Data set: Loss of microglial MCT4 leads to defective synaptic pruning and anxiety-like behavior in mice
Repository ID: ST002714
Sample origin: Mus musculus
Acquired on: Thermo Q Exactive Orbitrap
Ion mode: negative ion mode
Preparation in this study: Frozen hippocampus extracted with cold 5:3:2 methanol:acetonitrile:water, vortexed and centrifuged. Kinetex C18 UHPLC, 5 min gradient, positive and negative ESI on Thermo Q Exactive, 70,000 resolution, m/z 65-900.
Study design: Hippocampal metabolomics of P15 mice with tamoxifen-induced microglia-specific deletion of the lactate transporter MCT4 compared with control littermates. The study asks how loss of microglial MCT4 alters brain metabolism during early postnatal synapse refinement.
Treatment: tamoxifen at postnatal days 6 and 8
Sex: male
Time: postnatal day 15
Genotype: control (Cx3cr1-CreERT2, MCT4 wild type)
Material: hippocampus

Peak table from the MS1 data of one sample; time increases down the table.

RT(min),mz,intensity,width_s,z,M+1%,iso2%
2.16,209.057,1.1e4,4,-,-,-
2.16,201.089,1.1e4,16,-,-,-
2.16,148.025,1.0e4,18,-,-,-
2.16,202.036,1.0e4,10,-,-,-
2.16,195.042,1.0e4,5,-,-,-
2.16,106.016,1.0e4,15,-,-,-
2.16,181.051,1.0e4,11,-,-,-
2.16,158.071,1.0e4,18,-,-,-
2.16,212.057,9.8e3,7,-,-,-
2.16,187.025,9.1e3,12,-,-,-
2.16,128.024,9.1e3,6,-,-,-
2.16,197.046,9.0e3,2,-,-,-
2.16,170.010,9.0e3,3,-,-,-
2.16,479.117,8.7e3,7,-,-,-
2.16,152.045,8.5e3,13,-,-,-
2.16,72.992,8.5e3,19,-,-,-
2.16,154.027,8.3e3,10,-,-,-
2.16,266.116,8.1e3,13,-,-,-
2.16,158.022,8.1e3,10,-,-,-
2.16,199.037,8.1e3,18,-,-,-
2.16,225.052,8.0e3,8,-,-,-
2.16,176.057,7.9e3,17,-,-,-
2.16,343.267,7.8e3,20,-,-,-
2.16,140.045,7.7e3,16,-,-,-
2.16,214.036,7.6e3,3,-,-,-
2.16,199.061,7.4e3,4,-,-,-
2.16,204.052,7.3e3,9,-,-,-
2.16,224.093,7.2e3,20,-,-,-
2.16,100.014,7.0e3,12,-,-,-
2.16,154.040,6.9e3,11,-,-,-
2.16,188.020,6.8e3,5,-,-,-
2.16,172.051,6.7e3,11,-,-,-
2.16,139.025,6.6e3,17,-,-,-
2.16,253.217,6.6e3,9,-,-,-
2.16,174.030,6.6e3,11,-,-,-
2.16,156.019,6.6e3,7,-,-,-
2.16,123.006,6.4e3,12,-,-,-
2.16,149.082,6.4e3,14,-,-,-
2.16,129.019,6.3e3,9,-,-,-
2.16,200.021,6.3e3,6,-,-,-
2.16,211.037,6.3e3,6,-,-,-
2.16,239.068,5.9e3,5,-,-,-
2.16,129.044,5.7e3,8,-,-,-
2.16,77.013,5.6e3,6,-,-,-
2.16,201.041,5.5e3,3,-,-,-
2.16,166.061,5.1e3,6,-,-,-
2.16,176.020,4.9e3,8,-,-,-
2.16,111.055,4.9e3,8,-,-,-
2.16,222.078,4.7e3,7,-,-,-
2.16,703.597,4.7e3,4,-,-,-
2.17,100.998,7.6e4,4,-,-,-
2.17,198.078,3.0e4,18,-,-,-
2.17,295.228,2.1e4,3,-,-,-
2.17,119.060,1.2e4,11,-,-,-
2.17,137.045,1.2e4,14,-,-,-
2.17,84.008,1.1e4,8,-,-,-
2.17,216.088,1.0e4,20,-,-,-
2.17,109.998,9.0e3,6,-,-,-
2.17,99.990,9.0e3,16,-,-,-
2.17,227.068,8.8e3,22,-,-,-
2.17,421.299,8.0e3,16,-,-,-
2.17,140.009,6.9e3,9,-,-,-
2.17,389.253,6.4e3,9,-,-,-
2.17,176.046,5.6e3,5,-,-,-
2.17,203.093,5.6e3,13,-,-,-
2.17,362.284,4.6e3,10,-,-,-
2.17,368.218,4.5e3,13,-,-,-
2.18,133.014,5.0e4,11,-,-,-
2.18,143.035,5.0e4,11,-,-,-
2.18,146.046,2.8e4,4,-,-,-
2.18,138.066,2.4e4,22,-,-,-
2.18,198.041,1.9e4,4,-,-,-
2.18,151.025,1.5e4,12,-,-,-
2.18,93.019,1.4e4,4,-,-,-
2.18,197.057,1.3e4,20,-,-,-
2.18,107.995,1.3e4,4,-,-,-
2.18,146.022,1.2e4,4,-,-,-
2.18,177.041,1.2e4,14,-,-,-
2.18,190.036,1.2e4,12,-,-,-
2.18,199.073,1.2e4,15,-,-,-
2.18,190.072,1.1e4,14,-,-,-
2.18,114.008,1.1e4,13,-,-,-
2.18,155.023,8.9e3,7,-,-,-
2.18,169.038,8.9e3,10,-,-,-
2.18,194.046,8.7e3,12,-,-,-
2.18,207.042,8.1e3,3,-,-,-
2.18,221.057,7.5e3,7,-,-,-
2.18,119.043,7.1e3,20,-,-,-
2.18,171.041,6.9e3,15,-,-,-
2.18,93.044,6.5e3,20,-,-,-
2.18,215.068,5.5e3,7,-,-,-
2.18,238.084,5.4e3,17,-,-,-
2.18,167.020,5.2e3,6,-,-,-
2.18,208.062,5.0e3,9,-,-,-
2.19,119.035,2.9e4,11,-,-,-
2.19,162.066,1.4e4,21,-,-,-
2.19,269.212,1.3e4,10,-,-,-
2.19,67.029,1.3e4,20,-,-,-
2.19,191.093,6.2e3,7,-,-,-
2.19,112.014,4.7e3,4,-,-,-
2.21,786.507,1.5e4,5,-,-,-
2.21,135.055,7.6e3,22,-,-,-
2.21,241.217,5.7e3,4,-,-,-
2.22,130.027,2.6e4,8,-,-,-
2.22,160.062,1.7e4,13,-,-,-
2.22,237.089,1.1e4,19,-,-,-
2.22,162.077,1.1e4,17,-,-,-
2.22,187.073,9.5e3,22,-,-,-
2.22,113.034,6.5e3,10,-,-,-
2.23,109.039,1.0e5,14,-,-,-
2.23,118.040,9.4e4,12,-,-,-
2.23,121.051,9.1e4,19,-,-,-
2.23,124.050,7.5e4,20,-,-,-
2.23,147.066,6.6e4,15,-,-,-
2.23,171.067,5.9e4,13,1,11,-
2.23,186.078,4.6e4,19,-,-,-
2.23,172.062,4.3e4,18,-,-,-
2.23,148.050,4.0e4,13,-,-,-
2.23,107.011,4.0e4,3,-,-,-
2.23,110.034,3.9e4,14,-,-,-
2.23,105.044,3.8e4,20,-,-,-
2.23,185.154,3.8e4,3,-,-,-
2.23,82.028,3.5e4,15,-,-,-
2.23,149.046,3.4e4,12,-,-,-
2.23,68.013,3.4e4,14,-,-,-
2.23,150.066,2.9e4,18,-,-,-
2.23,297.243,2.9e4,3,-,-,-
2.23,121.014,2.4e4,8,-,-,-
2.23,98.011,1.8e4,6,-,-,-
2.23,79.029,1.7e4,13,-,-,-
2.23,183.067,1.5e4,21,-,-,-
2.23,160.050,1.4e4,6,-,-,-
2.23,115.013,1.3e4,7,-,-,-
2.23,252.100,1.3e4,8,-,-,-
2.23,96.019,1.3e4,10,-,-,-
2.23,125.034,1.2e4,17,-,-,-
2.23,183.041,1.1e4,11,-,-,-
2.23,213.052,1.1e4,13,-,-,-
2.23,105.032,9.3e3,11,-,-,-
2.23,185.057,8.4e3,20,-,-,-
2.23,119.047,8.1e3,14,-,-,-
2.23,160.038,7.9e3,14,-,-,-
2.23,229.084,6.4e3,19,-,-,-
2.23,215.104,6.4e3,9,-,-,-
2.23,240.100,6.3e3,9,-,-,-
2.23,151.061,5.7e3,9,-,-,-
2.23,160.070,5.5e3,9,-,-,-
2.23,173.057,4.7e3,4,-,-,-
2.23,406.306,4.5e3,6,-,-,-
2.24,116.024,9.3e4,11,1,7,-
2.24,65.013,7.6e4,11,-,-,-
2.24,104.024,6.9e4,11,-,-,-
2.24,97.003,6.2e4,3,-,-,-
2.24,80.000,6.1e4,3,-,-,-
2.24,94.003,5.5e4,3,-,-,-
2.24,107.024,5.3e4,13,-,-,-
2.24,66.008,5.2e4,7,-,-,-
2.24,95.024,5.0e4,13,-,-,-
2.24,102.008,4.1e4,3,-,-,-
2.24,89.013,3.5e4,7,-,-,-
2.24,109.003,3.3e4,3,-,-,-
2.24,163.025,2.9e4,12,-,-,-
2.24,121.998,2.7e4,11,-,-,-
2.24,111.018,2.6e4,13,-,-,-
2.24,98.023,2.5e4,13,-,-,-
2.24,96.055,2.2e4,14,-,-,-
2.24,96.008,2.0e4,15,-,-,-
2.24,128.011,1.9e4,6,-,-,-
2.24,174.077,1.7e4,15,-,-,-
2.24,82.016,1.6e4,8,-,-,-
2.24,210.078,1.6e4,18,-,-,-
2.24,104.011,1.4e4,13,-,-,-
2.24,94.040,1.3e4,15,-,-,-
2.24,126.029,9.5e3,16,-,-,-
2.24,85.003,9.0e3,19,-,-,-
2.24,197.046,6.4e3,13,-,-,-
2.24,115.029,6.4e3,7,-,-,-
2.24,176.093,5.7e3,8,-,-,-
2.24,164.082,5.4e3,20,-,-,-
2.24,214.036,5.1e3,4,-,-,-
2.24,149.009,2.9e4,3,-,-,-
2.24,223.170,2.5e4,1,-,-,-
2.24,381.260,8.8e3,21,-,-,-
2.24,367.224,8.0e3,19,-,-,-
2.24,226.084,7.4e3,12,-,-,-
2.24,191.056,7.2e3,13,-,-,-
2.24,228.088,6.9e3,12,-,-,-
2.24,362.285,6.8e3,12,-,-,-
2.24,677.448,6.1e3,12,-,-,-
2.25,343.171,3.0e4,13,-,-,-
2.25,121.028,2.5e4,3,-,-,-
2.25,404.292,1.3e4,19,-,-,-
2.25,471.262,1.3e4,15,-,-,-
2.25,429.213,8.7e3,10,-,-,-
2.25,404.328,7.2e3,40,-,-,-
2.25,307.202,5.3e3,15,-,-,-
2.26,159.066,6.2e4,18,-,-,-
2.26,163.061,4.1e4,21,-,-,-
2.26,144.055,3.6e4,19,-,-,-
2.26,135.893,2.6e4,6,-,-,-
